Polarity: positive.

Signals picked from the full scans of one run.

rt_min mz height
16.98 952.609 8.7e1
17.01 675.682 1.8e3
17.01 338.781 1.1e3
17.01 338.873 9.5e2
17.01 321.319 4.7e2
17.01 266.180 1.1e2
17.01 697.672 7.1e1
17.01 338.624 3.6e2
17.01 406.334 2.1e2
17.01 228.201 1.5e2
17.01 266.176 8.5e1
17.01 1274.941 7.6e1
17.01 1896.166 6.2e1
17.01 360.330 6.2e1
17.02 954.624 7.2e2
17.02 250.183 1.8e2
17.02 613.497 1.4e2
17.03 312.330 2.6e2
17.03 613.491 1.6e2
17.04 975.558 1.5e2
17.04 968.641 1.1e2
17.05 959.579 2.0e3
17.05 1027.580 8.1e1
17.05 915.476 6.6e1
17.06 893.498 2.0e2
17.06 933.530 2.9e2
17.06 853.465 1.6e2
17.06 928.572 9.8e1
17.07 578.567 6.9e1
17.08 894.504 9.1e1
17.08 592.586 6.5e1
17.08 648.648 5.8e1
17.08 646.630 5.7e1
17.08 590.572 5.7e1
17.09 854.467 7.3e1
17.09 634.635 6.5e1
17.09 636.650 5.9e1
17.10 888.529 6.8e1
17.11 606.605 8.7e1
17.12 594.600 8.2e1
17.12 618.600 6.7e1
17.18 685.445 5.3e2
17.18 750.532 4.9e2
17.18 708.520 4.5e2
17.18 763.527 4.5e2
17.18 764.540 4.4e2
17.18 663.464 3.2e2
17.18 747.533 9.7e1
17.18 680.490 7.3e1
17.18 748.548 6.8e1
17.18 742.505 5.8e1
17.20 694.505 3.7e2
17.20 606.599 6.2e1
17.20 550.538 6.0e1
17.21 701.417 7.3e1
17.22 622.633 7.4e1
17.23 596.616 6.5e1
17.26 650.662 5.9e1
17.27 582.603 6.8e1
17.28 648.653 5.8e1
17.29 590.566 6.5e1
17.30 646.634 6.4e1
17.31 622.642 6.5e1
17.31 632.622 5.8e1
17.32 594.602 7.3e1
17.33 566.574 6.4e1
17.34 636.646 6.8e1
17.36 592.582 7.4e1
17.36 606.604 7.2e1
17.36 618.603 6.8e1
17.36 564.553 6.0e1
17.36 552.557 5.7e1
17.40 648.638 5.8e1
17.41 578.571 6.8e1
17.43 578.576 6.6e1
17.45 747.421 8.2e1
17.45 797.523 6.8e3
17.45 792.571 3.1e3
17.45 771.475 9.6e2
17.45 806.588 8.9e2
17.45 1572.062 8.7e2
17.45 613.489 8.5e2
17.45 731.443 6.6e2
17.45 691.412 5.2e2
17.45 813.502 4.7e2
17.45 753.415 2.9e2
17.45 820.601 2.4e2
17.45 862.616 1.5e2
17.45 726.482 1.5e2
17.45 1567.106 1.2e2
17.45 775.537 1.0e2
17.45 686.456 9.8e1
17.45 836.586 6.4e1
17.45 595.491 5.7e1
17.46 766.516 2.3e2
17.46 833.481 1.7e2
17.46 865.523 1.3e2
17.46 859.617 8.4e1
17.46 725.412 7.2e1
17.46 789.489 6.7e1
17.47 865.515 1.6e2
17.47 788.471 1.2e2
17.47 707.402 8.0e1
17.47 845.563 5.9e1
17.48 608.618 7.5e1
17.49 622.637 6.2e1
17.50 566.570 7.4e1
17.50 661.479 5.8e1
17.50 648.644 6.5e1
17.51 959.587 5.9e1
17.51 632.614 5.7e1
17.53 578.569 6.5e1
17.53 588.553 5.7e1
17.55 592.584 6.3e1
17.55 606.606 6.8e1
17.57 594.605 7.5e1
17.57 182.194 5.7e1
17.63 467.107 8.7e1
17.64 622.632 6.8e1
17.65 604.584 6.5e1
17.65 578.575 5.9e1
17.66 594.601 7.1e1
17.66 610.620 5.8e1
17.67 564.553 6.4e1
17.68 662.661 5.8e1
17.69 590.569 6.8e1
17.69 662.665 5.9e1
17.72 580.587 7.5e1
17.72 606.603 7.2e1
17.72 636.645 7.2e1
17.72 646.632 6.6e1
17.72 576.554 6.1e1
17.73 592.588 8.1e1
17.73 552.554 6.3e1
17.73 618.599 6.0e1
17.74 610.633 6.0e1
17.75 620.617 7.7e1
17.77 632.615 6.2e1
17.77 596.618 5.9e1
17.79 144.984 4.5e2
17.79 146.984 2.5e2
17.79 103.960 1.7e2
17.81 490.821 8.6e2
17.81 449.796 5.3e2
17.81 486.828 5.1e2
17.81 453.794 4.6e2
17.81 494.815 3.4e2
17.81 527.856 2.3e2
17.81 484.837 9.6e1
17.81 463.826 9.5e1
17.81 106.090 9.0e1
17.81 504.849 6.4e1
17.82 149.957 4.0e2
17.82 151.956 2.5e2
17.82 223.994 1.7e2
17.82 115.969 1.3e2
17.82 190.987 9.5e1
17.82 312.896 8.9e1
17.82 102.510 8.8e1
17.83 284.917 7.6e1
17.83 186.963 2.9e2
17.83 270.893 1.2e2
17.83 243.890 1.1e2
17.83 274.868 7.8e1
17.83 358.816 6.0e1
17.84 241.888 4.7e2
17.84 165.988 7.8e1
17.84 169.983 6.6e1
17.87 239.895 8.7e1
17.87 213.895 8.4e1
17.88 242.891 9.3e1
17.88 253.912 6.1e1
17.88 172.963 1.2e2
17.88 131.935 9.3e1
17.88 174.962 5.7e1
17.92 158.964 4.8e2
17.92 110.020 2.2e2
17.94 154.994 1.8e2
17.94 128.955 1.7e2
17.95 111.983 1.2e2
17.95 171.999 7.0e1
17.95 169.982 5.7e1
17.96 453.794 5.7e1
17.99 130.970 2.7e2
17.99 408.791 7.8e1
17.99 114.971 7.1e1
17.99 147.972 6.2e1
18.01 111.979 1.1e2
18.04 408.796 7.5e1
18.05 159.973 7.6e1
18.06 258.892 1.7e2
18.08 113.964 5.9e2
18.08 287.895 1.2e2
18.08 363.796 6.3e1
18.10 141.959 6.2e2
18.10 139.969 8.1e1
18.16 246.869 1.7e2
18.19 142.967 6.9e1
18.21 287.895 7.6e1
18.78 118.946 6.4e1
